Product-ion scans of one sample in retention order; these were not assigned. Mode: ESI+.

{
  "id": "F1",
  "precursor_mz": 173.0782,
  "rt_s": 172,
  "mz": [88.009,115.074,130.015,132.006,133.914,139.032,142.020,143.035,144.041,149.941,150.014,167.089,167.937,173.080],
  "height": [38,79,73,47,44,61,49,49,57,144,283,49,53,999]
}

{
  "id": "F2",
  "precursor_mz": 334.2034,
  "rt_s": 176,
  "mz": [79.019,128.070,133.028,162.060,176.072,178.073,182.982,184.990,210.789,222.079,222.110,230.018,281.132,334.207],
  "height": [57,114,47,121,218,76,44,53,44,189,53,61,45,999]
}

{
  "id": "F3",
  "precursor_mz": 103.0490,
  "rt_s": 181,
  "mz": [79.018,88.023,97.004,97.028,103.050],
  "height": [349,999,50,549,204]
}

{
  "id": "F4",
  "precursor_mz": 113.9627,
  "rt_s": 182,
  "mz": [80.024,90.946,113.963],
  "height": [123,92,999]
}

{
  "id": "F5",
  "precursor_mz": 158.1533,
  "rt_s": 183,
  "mz": [79.020,131.085,145.019,153.978,158.152],
  "height": [65,91,82,152,999]
}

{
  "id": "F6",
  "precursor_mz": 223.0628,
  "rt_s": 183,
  "mz": [84.959,115.035,159.960,178.966,180.168,181.982,186.020,189.018,194.976,198.974,209.008,215.026,223.065],
  "height": [130,136,168,161,254,81,149,161,149,118,254,112,999]
}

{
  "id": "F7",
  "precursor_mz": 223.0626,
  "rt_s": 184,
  "mz": [79.019,133.055,134.971,141.957,150.072,181.968,190.993,204.036,205.936,207.005,207.034,209.010,210.990,223.061],
  "height": [173,218,218,270,158,165,225,203,173,188,240,999,203,856]
}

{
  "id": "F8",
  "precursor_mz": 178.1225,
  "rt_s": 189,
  "mz": [111.075,119.046,128.949,131.002,136.090,149.008,152.968,159.007,171.959,178.124],
  "height": [138,331,99,172,151,146,138,86,103,999]
}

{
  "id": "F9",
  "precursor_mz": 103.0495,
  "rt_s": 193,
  "mz": [79.017,79.111,88.023,89.024,97.028,98.028,100.014,100.034,103.052],
  "height": [532,66,999,66,753,51,62,84,66]
}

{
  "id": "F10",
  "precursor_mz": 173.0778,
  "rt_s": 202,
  "mz": [103.071,103.879,130.058,131.929,134.979,144.981,147.028,149.945,150.013,150.938,151.929,173.077],
  "height": [30,27,35,66,24,20,39,41,116,24,35,999]
}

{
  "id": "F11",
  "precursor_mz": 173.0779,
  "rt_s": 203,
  "mz": [122.016,132.004,149.941,150.013,151.952,162.052,173.078],
  "height": [33,41,109,153,17,33,999]
}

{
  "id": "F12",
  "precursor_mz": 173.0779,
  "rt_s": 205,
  "mz": [78.998,88.016,131.928,132.007,133.971,150.008,150.942,169.945,173.080],
  "height": [100,136,132,116,76,209,88,72,999]
}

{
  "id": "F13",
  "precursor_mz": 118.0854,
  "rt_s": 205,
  "mz": [98.989,105.027,118.084],
  "height": [106,77,999]
}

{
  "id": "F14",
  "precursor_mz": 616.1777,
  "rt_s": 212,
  "mz": [213.127,406.900,468.103,482.148,483.131,498.152,499.163,557.163,558.166,559.146,574.343,614.116,614.183,616.176],
  "height": [30,23,26,22,58,152,43,227,130,28,25,24,86,999]
}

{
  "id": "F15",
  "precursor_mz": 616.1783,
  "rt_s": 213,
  "mz": [366.944,428.876,483.131,496.106,497.141,498.153,499.151,556.163,557.161,558.166,559.172,599.572,614.183,616.177],
  "height": [22,23,27,22,47,256,48,26,288,120,30,30,72,999]
}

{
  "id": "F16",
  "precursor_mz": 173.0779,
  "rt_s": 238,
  "mz": [125.963,131.927,132.083,149.941,149.992,150.012,154.118,173.077],
  "height": [43,37,41,132,43,171,55,999]
}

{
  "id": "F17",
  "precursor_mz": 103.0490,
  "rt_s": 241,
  "mz": [79.083,88.023,97.027,100.034],
  "height": [56,999,574,43]
}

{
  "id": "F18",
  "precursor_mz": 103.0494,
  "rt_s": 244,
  "mz": [79.017,88.023,97.028],
  "height": [180,999,424]
}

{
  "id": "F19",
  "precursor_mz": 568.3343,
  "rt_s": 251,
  "mz": [86.098,104.106,105.111,124.995,139.075,169.018,184.074,185.117,333.069,422.003,507.243,526.502,566.317,568.337],
  "height": [48,282,109,64,71,48,830,54,52,51,85,100,171,999]
}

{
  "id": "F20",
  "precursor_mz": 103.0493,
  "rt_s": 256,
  "mz": [79.019,88.022,97.028,100.035],
  "height": [368,999,697,60]
}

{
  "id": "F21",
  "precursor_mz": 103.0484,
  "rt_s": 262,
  "mz": [79.018,84.959,87.981,88.023,97.028],
  "height": [686,61,61,999,657]
}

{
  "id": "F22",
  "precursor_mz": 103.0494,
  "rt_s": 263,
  "mz": [79.017,84.960,87.978,88.023,97.028,100.029],
  "height": [238,66,41,999,762,55]
}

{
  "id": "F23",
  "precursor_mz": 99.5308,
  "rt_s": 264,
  "mz": [78.000,86.989,87.003,95.990,96.009,97.030,97.994],
  "height": [606,311,295,442,982,999,524]
}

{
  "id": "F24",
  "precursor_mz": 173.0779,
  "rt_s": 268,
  "mz": [85.047,101.000,114.053,116.995,130.061,131.932,149.924,149.943,150.014,153.947,173.079],
  "height": [78,63,96,69,199,54,78,75,123,78,999]
}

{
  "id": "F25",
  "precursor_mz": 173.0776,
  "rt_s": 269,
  "mz": [117.981,149.938,149.990,150.013,155.975,163.987,167.948,173.080],
  "height": [66,73,66,157,60,63,45,999]
}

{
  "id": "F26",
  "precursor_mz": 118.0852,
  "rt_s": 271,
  "mz": [107.528,118.086],
  "height": [98,999]
}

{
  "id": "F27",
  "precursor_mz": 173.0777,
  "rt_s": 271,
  "mz": [103.995,128.981,131.028,133.027,134.996,149.928,150.013,161.997,167.954,173.078],
  "height": [77,40,92,55,123,49,200,108,49,999]
}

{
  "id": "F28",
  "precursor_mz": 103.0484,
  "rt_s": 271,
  "mz": [79.017,84.958,88.023,91.026,97.027,100.031],
  "height": [353,41,999,59,637,53]
}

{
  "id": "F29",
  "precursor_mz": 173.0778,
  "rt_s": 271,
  "mz": [86.078,129.025,131.984,132.000,133.921,149.012,149.938,150.011,167.951,173.078],
  "height": [56,46,33,69,35,43,54,143,82,999]
}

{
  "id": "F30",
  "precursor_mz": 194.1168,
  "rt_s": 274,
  "mz": [83.021,83.932,115.005,116.100,135.042,150.026,152.938,158.008,169.097,170.957,177.019,178.106,185.020,194.114],
  "height": [99,90,87,102,182,108,68,105,105,118,68,114,90,999]
}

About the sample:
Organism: Mus musculus
Mass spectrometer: Bruker impact HD (Q-TOF)
Study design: Maternal and fetal metabolites of pregnant mice at embryonic day 16.5 were profiled by LC-MS.
Time: embryonic day 16.5
Project: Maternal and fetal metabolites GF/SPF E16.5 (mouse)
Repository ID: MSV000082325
